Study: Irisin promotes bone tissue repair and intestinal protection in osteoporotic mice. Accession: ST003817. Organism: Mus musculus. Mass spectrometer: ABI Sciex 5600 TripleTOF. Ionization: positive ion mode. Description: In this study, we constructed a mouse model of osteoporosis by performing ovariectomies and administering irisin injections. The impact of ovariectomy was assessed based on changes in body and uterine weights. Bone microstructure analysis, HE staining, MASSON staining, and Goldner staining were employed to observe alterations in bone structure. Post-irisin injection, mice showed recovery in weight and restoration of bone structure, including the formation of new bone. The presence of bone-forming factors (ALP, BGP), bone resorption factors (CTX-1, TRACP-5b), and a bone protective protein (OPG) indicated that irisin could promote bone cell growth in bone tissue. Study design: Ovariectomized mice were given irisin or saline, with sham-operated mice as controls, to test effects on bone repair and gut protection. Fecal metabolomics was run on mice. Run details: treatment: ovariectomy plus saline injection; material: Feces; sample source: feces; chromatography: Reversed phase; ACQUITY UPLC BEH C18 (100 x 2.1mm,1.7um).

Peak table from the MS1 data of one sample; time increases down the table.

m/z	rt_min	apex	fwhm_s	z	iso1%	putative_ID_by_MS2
111.5219	12.68	3.7e7	3	-	-
100.0117	12.68	3.2e7	2	1	5
102.5359	12.68	2.6e7	3	-	-
100.5104	12.68	2.5e7	3	-	-
156.9910	12.68	2.4e7	4	1	4
109.5221	12.68	2.2e7	4	-	-
91.5052	12.68	2.0e7	3	-	-
91.0064	12.68	1.6e7	2	1	5
181.9886	12.68	1.4e7	2	-	-
131.5337	12.68	1.4e7	3	-	-
758.5700	12.68	1.3e7	5	1	53	PC 34:2, C42H80NO8P [M+H]+
97.9919	12.68	1.3e7	7	-	-
112.5198	12.68	1.2e7	3	-	-
139.0181	12.68	1.2e7	4	-	-
94.0456	12.68	1.1e7	8	-	-
235.0006	12.68	1.1e7	2	-	-
110.0205	12.69	3.1e8	4	1	0
109.0228	12.69	2.1e7	14	-	-
98.0141	12.69	1.5e7	5	-	-
110.5220	12.70	2.4e7	14	-	-
223.9889	12.70	1.6e7	6	-	-
113.9640	12.71	3.4e7	4	-	-
112.0183	12.73	5.4e7	3	-	-
110.0204	12.74	2.6e8	15	-	-
89.5073	12.74	9.9e7	6	-	-
89.5073	12.75	9.4e7	2	-	-
99.0141	12.77	1.1e7	32	-	-
97.5149	12.77	1.1e7	32	1	10
154.9905	12.78	8.9e7	28	1	4
113.9641	12.78	4.7e7	5	1	2
98.5125	12.79	1.7e8	7	-	-
172.9568	12.82	2.8e7	5	1	3
113.9640	12.92	4.3e7	12	-	-
145.0355	12.92	3.3e7	32	-	-
143.0398	12.92	1.3e7	31	1	4
199.9883	12.93	1.6e7	33	1	4
102.0343	12.96	4.4e7	8	-	-
171.9933	13.01	2.9e7	39	-	-
99.0809	13.06	4.0e7	22	-	-
89.5073	13.09	3.8e7	5	-	-
102.0343	13.09	3.0e7	10	-	-
113.9640	13.10	4.6e7	3	-	-
90.5264	13.10	3.8e7	21	-	-
98.5125	13.12	1.1e8	14	-	-
113.9640	13.18	4.7e7	10	-	-
99.0809	13.21	6.1e7	9	-	-
99.0808	13.26	6.8e7	3	-	-
98.5126	13.30	7.3e7	7	-	-
99.0809	13.30	7.3e7	3	-	-
113.9640	13.31	4.4e7	16	-	-
81.0706	13.32	3.0e7	21	-	-
90.5265	13.34	3.2e7	4	-	-
90.5264	13.44	2.8e7	3	-	-
99.0809	13.51	1.0e8	12	-	-	C6H11O+
81.0705	13.52	4.0e7	6	-	-
99.0809	13.63	1.1e8	10	-	-	C6H11O+
141.9589	13.67	2.0e7	17	-	-
99.0809	13.72	1.2e8	7	-	-	C6H11O+
99.0809	13.79	1.1e8	3	-	-
81.0705	13.83	4.3e7	16	-	-
99.0809	13.94	1.2e8	16	-	-
90.5264	13.98	2.8e7	6	-	-
141.9589	13.98	1.7e7	8	-	-
81.0705	14.01	4.3e7	9	-	-
99.0809	14.13	1.1e8	6	-	-
141.9589	14.14	1.3e7	5	-	-
81.0706	14.19	4.1e7	8	-	-
99.0809	14.23	1.1e8	9	-	-	C6H11O+
90.5264	14.28	2.9e7	3	-	-
141.9589	14.29	1.3e7	10	-	-
113.9640	14.36	1.6e7	14	-	-
141.9589	14.38	1.3e7	38	-	-
90.5264	14.42	3.0e7	11	-	-
81.0705	14.48	4.0e7	6	-	-
81.0706	14.57	3.8e7	3	-	-
256.2641	14.58	1.1e7	3	-	-	C16H34NO+
99.0809	14.62	1.1e8	23	-	-	C6H11O+
90.5264	14.62	3.0e7	11	-	-
113.9640	14.70	1.6e7	20	-	-
81.0705	14.71	4.0e7	10	-	-
99.0809	14.83	1.1e8	13	-	-	C6H11O+
81.0705	14.83	4.0e7	2	-	-
